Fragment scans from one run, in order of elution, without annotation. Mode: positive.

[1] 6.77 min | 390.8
	148.9 (100)
	166.6 (56)
	260.3 (25)
	278.6 (78)

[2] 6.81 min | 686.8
	354.9 (6)
	355.7 (8)
	356.8 (12)
	358.5 (11)
	359.5 (17)
	360.5 (13)
	428.8 (49)
	429.8 (37)
	430.8 (100)
	431.7 (9)

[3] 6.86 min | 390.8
	112.6 (3)
	148.9 (100)
	166.7 (51)
	260.3 (21)
	278.6 (92)

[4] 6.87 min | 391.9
	112.4 (5)
	148.9 (83)
	166.7 (32)
	260.4 (43)
	278.6 (100)

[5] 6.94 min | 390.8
	148.9 (100)
	166.7 (49)
	260.5 (18)
	278.0 (4)
	278.7 (68)

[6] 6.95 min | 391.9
	112.6 (4)
	148.9 (80)
	166.6 (38)
	259.8 (15)
	260.5 (33)
	277.8 (3)
	278.6 (100)

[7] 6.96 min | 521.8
	221.7 (4)
	298.5 (3)
	332.8 (3)
	350.8 (8)
	351.4 (11)
	365.6 (6)
	394.5 (3)
	395.5 (52)
	409.6 (100)
	504.6 (7)

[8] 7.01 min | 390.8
	112.6 (4)
	148.9 (100)
	166.6 (52)
	259.9 (11)
	260.5 (11)
	278.7 (85)

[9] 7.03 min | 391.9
	112.6 (6)
	148.9 (92)
	166.7 (41)
	259.6 (11)
	260.5 (46)
	277.9 (3)
	278.6 (100)

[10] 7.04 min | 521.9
	297.4 (5)
	333.6 (3)
	351.1 (14)
	365.3 (5)
	381.6 (3)
	394.9 (12)
	395.6 (41)
	409.7 (100)

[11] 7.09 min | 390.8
	112.5 (6)
	148.9 (100)
	166.6 (48)
	259.7 (4)
	260.5 (18)
	278.6 (72)

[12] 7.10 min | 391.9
	112.6 (5)
	148.9 (80)
	166.6 (32)
	260.3 (54)
	278.6 (100)

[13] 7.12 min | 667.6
	410.2 (31)
	480.7 (62)
	526.6 (24)
	554.5 (36)
	567.9 (13)
	592.1 (8)
	613.7 (100)
	624.0 (24)
	631.2 (54)
	658.7 (41)

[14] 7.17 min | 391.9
	112.4 (6)
	148.9 (89)
	166.6 (30)
	259.7 (4)
	260.4 (48)
	277.7 (4)
	278.7 (100)

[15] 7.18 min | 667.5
	388.6 (41)
	426.9 (55)
	494.8 (52)
	508.8 (56)
	522.5 (36)
	525.9 (66)
	527.9 (25)
	653.2 (100)
	655.9 (38)
	658.3 (67)

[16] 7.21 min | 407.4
	148.8 (21)
	164.9 (34)
	166.6 (21)
	208.5 (21)
	260.4 (48)
	276.3 (21)
	278.5 (100)
	388.9 (49)
	392.2 (56)
	407.0 (22)

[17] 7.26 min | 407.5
	149.0 (32)
	164.5 (40)
	229.4 (74)
	278.6 (100)
	284.8 (49)
	294.6 (38)
	305.7 (43)
	329.2 (33)
	361.9 (33)
	388.6 (57)

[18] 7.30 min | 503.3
	298.3 (100)
	298.9 (23)
	337.0 (32)
	347.9 (19)
	380.5 (19)
	387.7 (38)
	391.6 (35)
	414.7 (42)
	458.9 (49)
	503.0 (31)

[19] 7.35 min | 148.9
	93.6 (1)
	113.0 (1)
	120.9 (2)
	129.8 (1)
	130.6 (2)
	134.4 (2)
	148.9 (100)

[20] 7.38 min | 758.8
	266.7 (7)
	298.4 (100)
	299.5 (6)
	354.8 (4)
	358.3 (15)
	414.8 (5)
	428.7 (29)
	502.7 (65)
	503.7 (13)
	740.8 (6)

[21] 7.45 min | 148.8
	72.6 (1)
	120.6 (3)
	129.8 (2)
	130.7 (2)
	131.8 (1)
	148.8 (100)

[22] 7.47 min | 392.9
	148.9 (89)
	149.9 (55)
	150.9 (10)
	166.7 (31)
	167.7 (12)
	260.4 (43)
	261.5 (49)
	278.7 (43)
	279.7 (100)
	280.7 (29)

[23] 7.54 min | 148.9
	85.7 (1)
	91.1 (2)
	93.8 (1)
	106.7 (3)
	113.1 (2)
	120.9 (2)
	130.7 (5)
	131.5 (3)
	148.9 (100)

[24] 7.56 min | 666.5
	326.2 (56)
	356.7 (55)
	488.7 (66)
	502.1 (91)
	515.7 (27)
	547.0 (31)
	554.9 (27)
	634.1 (100)
	637.7 (25)
	639.9 (50)

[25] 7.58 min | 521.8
	297.7 (8)
	350.7 (9)
	351.5 (9)
	365.5 (5)
	395.0 (11)
	395.6 (42)
	408.6 (5)
	409.6 (100)
	503.3 (3)
	522.0 (4)

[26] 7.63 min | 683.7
	268.7 (3)
	284.6 (4)
	342.3 (4)
	354.8 (15)
	358.4 (59)
	428.7 (100)
	446.2 (3)

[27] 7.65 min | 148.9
	100.4 (2)
	103.0 (2)
	116.4 (3)
	120.9 (2)
	129.8 (3)
	130.6 (3)
	132.9 (2)
	134.7 (3)
	147.2 (1)
	148.9 (100)

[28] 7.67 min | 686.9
	355.9 (8)
	356.8 (13)
	358.6 (16)
	359.5 (9)
	360.5 (15)
	428.8 (40)
	429.8 (54)
	430.8 (100)
	431.7 (11)
	668.7 (9)

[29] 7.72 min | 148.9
	100.7 (2)
	107.7 (1)
	120.9 (2)
	121.6 (2)
	130.8 (2)
	131.7 (2)
	132.7 (1)
	135.0 (2)
	147.3 (3)
	148.9 (100)

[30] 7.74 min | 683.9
	284.5 (4)
	354.8 (11)
	357.7 (6)
	358.5 (29)
	428.7 (100)

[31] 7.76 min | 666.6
	237.1 (38)
	262.3 (26)
	283.5 (100)
	430.6 (35)
	493.5 (54)
	581.3 (26)
	589.0 (64)
	619.9 (34)
	647.7 (82)
	667.0 (33)

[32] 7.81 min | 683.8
	284.5 (4)
	298.5 (4)
	354.8 (13)
	358.5 (46)
	428.7 (100)
	444.8 (3)

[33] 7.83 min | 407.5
	148.8 (71)
	164.8 (33)
	166.6 (100)
	205.2 (34)
	260.3 (55)
	278.7 (88)
	380.1 (45)
	388.7 (40)
	389.3 (31)
	392.0 (26)

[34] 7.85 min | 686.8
	354.7 (6)
	356.8 (15)
	358.5 (17)
	359.5 (11)
	360.5 (16)
	428.7 (51)
	429.8 (51)
	430.8 (100)
	431.7 (8)
	446.8 (4)

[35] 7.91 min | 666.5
	436.6 (18)
	469.6 (43)
	503.8 (45)
	554.2 (72)
	570.1 (60)
	578.0 (100)
	601.9 (65)
	609.2 (39)
	629.6 (51)
	666.8 (78)

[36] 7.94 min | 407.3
	148.9 (71)
	166.6 (25)
	252.1 (41)
	263.0 (37)
	276.6 (43)
	278.6 (100)
	292.9 (23)
	359.7 (25)
	388.9 (27)
	389.7 (61)

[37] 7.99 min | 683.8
	284.6 (5)
	298.5 (4)
	354.8 (11)
	358.4 (52)
	372.4 (3)
	428.7 (100)

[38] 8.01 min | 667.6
	336.7 (26)
	392.9 (87)
	398.9 (51)
	504.8 (20)
	508.7 (74)
	536.9 (76)
	540.2 (33)
	594.6 (17)
	627.6 (87)
	667.9 (100)

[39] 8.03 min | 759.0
	282.6 (9)
	298.5 (100)
	299.5 (19)
	358.4 (27)
	359.4 (8)
	428.7 (33)
	429.8 (13)
	502.7 (95)
	503.8 (18)
	740.4 (8)

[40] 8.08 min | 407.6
	134.8 (41)
	165.0 (51)
	276.2 (73)
	278.7 (100)
	330.8 (38)
	361.6 (67)
	372.6 (45)
	389.1 (57)
	389.9 (53)
	390.8 (46)

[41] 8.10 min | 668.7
	262.4 (31)
	535.6 (20)
	555.0 (15)
	567.4 (14)
	579.6 (27)
	603.8 (26)
	626.3 (100)
	637.9 (25)
	651.0 (14)
	668.7 (17)

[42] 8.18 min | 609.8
	238.5 (8)
	268.8 (4)
	284.7 (17)
	298.6 (16)
	354.7 (100)
	370.6 (8)
	372.3 (9)
	386.4 (11)
	576.7 (5)

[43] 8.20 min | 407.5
	164.8 (22)
	166.7 (32)
	211.5 (33)
	275.0 (28)
	278.7 (93)
	347.9 (26)
	380.3 (22)
	388.8 (100)
	392.8 (38)
	401.0 (22)

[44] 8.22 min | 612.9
	298.0 (17)
	354.9 (26)
	355.7 (61)
	356.8 (98)
	357.7 (100)
	371.5 (36)
	373.6 (24)
	375.0 (18)
	595.1 (23)
	612.9 (22)

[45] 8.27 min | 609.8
	238.5 (7)
	268.8 (6)
	284.7 (16)
	298.5 (17)
	354.8 (100)
	370.7 (6)
	372.5 (7)
	386.4 (9)
	576.7 (5)

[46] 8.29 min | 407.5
	128.7 (40)
	166.5 (23)
	278.7 (24)
	309.5 (20)
	333.9 (34)
	361.8 (18)
	378.0 (28)
	388.8 (28)
	389.6 (33)
	407.2 (100)

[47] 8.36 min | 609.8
	238.5 (7)
	268.9 (4)
	284.7 (16)
	298.5 (15)
	354.8 (100)
	370.7 (8)
	372.3 (9)
	386.4 (11)
	576.8 (4)

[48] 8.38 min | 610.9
	238.5 (6)
	284.4 (12)
	298.5 (7)
	354.8 (100)
	355.7 (33)
	370.7 (9)
	372.5 (6)
	386.4 (8)
	592.6 (8)
	610.8 (7)

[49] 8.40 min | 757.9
	266.9 (7)
	282.4 (8)
	298.4 (100)
	312.5 (9)
	342.2 (11)
	344.5 (5)
	354.7 (6)
	358.4 (21)
	428.7 (27)
	502.7 (49)

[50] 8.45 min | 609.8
	238.5 (7)
	268.9 (3)
	284.6 (13)
	298.5 (13)
	354.8 (100)
	370.7 (7)
	372.3 (12)
	386.3 (17)
	576.7 (7)
	592.6 (4)

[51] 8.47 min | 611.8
	299.4 (13)
	354.8 (85)
	355.8 (100)
	356.8 (18)
	371.8 (12)
	372.7 (12)
	373.5 (12)
	387.5 (13)
	577.5 (13)
	593.7 (24)

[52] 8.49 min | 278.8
	120.4 (14)
	136.2 (6)
	148.8 (53)
	166.6 (91)
	204.5 (51)
	233.1 (6)
	246.3 (9)
	260.6 (29)
	277.3 (14)
	279.0 (100)

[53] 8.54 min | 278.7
	148.8 (23)
	162.9 (6)
	166.6 (86)
	177.8 (12)
	204.3 (22)
	205.5 (6)
	233.6 (8)
	234.8 (7)
	260.8 (28)
	279.0 (100)

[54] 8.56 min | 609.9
	238.6 (7)
	284.7 (16)
	298.5 (14)
	354.8 (100)
	370.7 (5)
	371.9 (5)
	372.5 (5)
	386.3 (11)
	414.8 (4)
	609.8 (5)

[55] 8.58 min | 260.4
	139.0 (18)
	154.1 (32)
	154.8 (56)
	215.5 (42)
	218.3 (44)
	225.0 (23)
	232.8 (72)
	241.8 (68)
	242.6 (100)
	245.8 (20)

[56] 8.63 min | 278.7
	148.8 (41)
	166.6 (100)
	204.6 (14)
	218.6 (8)
	260.3 (7)
	278.9 (80)

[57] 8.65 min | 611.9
	284.5 (8)
	286.6 (16)
	297.9 (8)
	354.8 (68)
	355.7 (62)
	356.8 (100)
	372.6 (10)
	490.9 (9)
	578.9 (10)
	612.0 (11)

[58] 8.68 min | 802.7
	389.6 (100)
	412.0 (46)
	550.8 (35)
	673.0 (39)
	690.0 (72)
	690.7 (53)
	695.8 (28)
	702.6 (29)
	765.8 (53)
	793.8 (30)

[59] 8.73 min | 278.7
	148.7 (35)
	163.6 (4)
	166.6 (100)
	167.7 (4)
	204.4 (16)
	219.6 (12)
	260.7 (18)
	262.8 (4)
	266.4 (4)
	278.8 (70)

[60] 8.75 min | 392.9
	148.9 (93)
	149.9 (42)
	166.7 (40)
	167.7 (14)
	260.3 (34)
	261.4 (32)
	278.1 (7)
	278.8 (63)
	279.7 (100)
	280.8 (13)

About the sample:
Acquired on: LCQ Advantage
Run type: medium control
Treatment: taurolithocholic acid (TLCA)
Data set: Biofilm inhibitor taurolithocholic acid alters colony morphology, specialized metabolism, and virulence of Pseudomonas aeruginosa
